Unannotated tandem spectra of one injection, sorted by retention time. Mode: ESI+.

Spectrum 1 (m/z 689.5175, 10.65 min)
689.518,100
687.465,4
687.377,4
686.535,3
686.437,8
685.450,3
628.774,4
549.472,6
548.506,5
547.501,3
417.219,3
377.235,5
360.322,3
353.263,5
325.275,4
184.073,8
177.118,4

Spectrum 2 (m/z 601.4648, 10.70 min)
601.465,100
599.585,5
599.435,7
599.369,4
599.137,5
583.914,6
566.467,6
472.714,6
434.303,6
388.290,6
322.163,7
274.158,4
266.259,5
185.131,11
137.114,6

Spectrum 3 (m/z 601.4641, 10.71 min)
601.467,100
599.430,6
598.898,3
597.412,3
476.348,4
445.201,4
436.769,4
421.263,3
364.293,4
322.167,4
299.718,4
288.275,4
184.077,3
177.812,4

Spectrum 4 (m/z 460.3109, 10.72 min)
460.311,100
457.349,9
443.348,7
440.407,6
430.306,5
416.283,10
401.313,5
400.306,12
399.298,5
360.303,5
344.803,8
285.186,8
222.042,10
212.060,8
210.042,8
208.026,7
194.017,12
190.077,7
189.062,6
179.022,5
178.075,16
157.105,5
152.060,8
145.110,9
138.101,8
121.104,6
114.095,8
108.078,8

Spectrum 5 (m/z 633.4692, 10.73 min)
633.467,100
631.637,8
631.436,7
577.460,11
521.303,11
507.329,8
467.354,9
406.313,8
278.282,7
269.151,8
210.144,8

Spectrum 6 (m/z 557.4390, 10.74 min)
557.440,100
555.550,6
555.382,7
554.550,7
554.429,4
470.882,5
399.315,5
322.762,5
311.297,5
311.258,5
295.324,5
270.279,6
237.226,5

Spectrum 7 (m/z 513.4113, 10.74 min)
513.412,100
511.360,10
485.744,7
327.199,6
290.742,9
199.129,8
183.977,8
170.973,7
159.125,8

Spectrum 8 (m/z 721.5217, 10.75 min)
721.521,100
719.573,7
719.500,6
719.484,15
719.341,4
718.592,10
718.541,6
708.545,10
685.429,12
664.463,6
658.447,5
551.324,11
546.488,15
528.481,7
495.269,7
452.283,7
378.277,4
375.176,5
338.109,5
333.177,4
274.257,7
272.256,5
262.262,4
257.228,12
185.083,7
184.074,84
124.999,7
109.102,5

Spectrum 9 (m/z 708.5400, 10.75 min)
708.544,33
706.575,46
706.512,23
706.403,40
705.501,68
550.383,25
543.534,26
542.529,23
528.471,29
495.261,29
359.911,39
337.103,26
318.215,30
301.132,37
257.219,47
223.063,47
184.075,100

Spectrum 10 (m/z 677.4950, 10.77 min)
677.497,100
675.461,13
674.464,15
674.200,5
617.400,5
596.413,5
508.293,5
495.252,3
478.321,5
422.275,3
365.247,4
361.241,3
337.103,4
336.219,5
313.277,3
311.270,6
311.205,5
294.140,5
279.080,3
276.120,3
257.104,4
239.094,7
237.078,7
221.081,4
184.075,7
155.077,3
140.079,4
130.084,3

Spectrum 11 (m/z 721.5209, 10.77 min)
721.524,100
719.527,7
719.454,17
718.571,9
717.554,7
708.540,64
685.431,15
564.505,7
547.501,9
546.488,51
495.270,12
398.661,6
368.317,8
364.259,7
326.282,7
312.266,8
311.254,8
292.259,6
275.239,12
274.254,23
272.255,7
260.235,7
258.225,9
257.224,8
184.075,39
179.180,9
159.113,8
135.117,8

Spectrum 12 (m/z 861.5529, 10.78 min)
861.557,25
751.429,12
750.432,23
749.427,77
732.413,17
731.415,37
694.368,39
693.365,45
675.351,25
638.305,22
637.304,56
619.291,16
583.361,31
581.237,16
564.232,11
563.225,11
529.302,12
528.306,43
527.301,100
472.240,32
471.282,12
471.236,99
416.182,18
415.178,96
219.176,17
184.073,20
163.112,32
149.059,17

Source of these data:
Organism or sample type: Tunicata
Acquired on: Bruker Maxis qTOF
Preparation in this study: Tunicate extracts analysed on a Bruker Maxis qTOF mass spectrometer.
Method: Bruker Maxis qTOF
Material: tunicate extract
Setting: South Africa marine collection
Data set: South African Tunicate Collection
Repository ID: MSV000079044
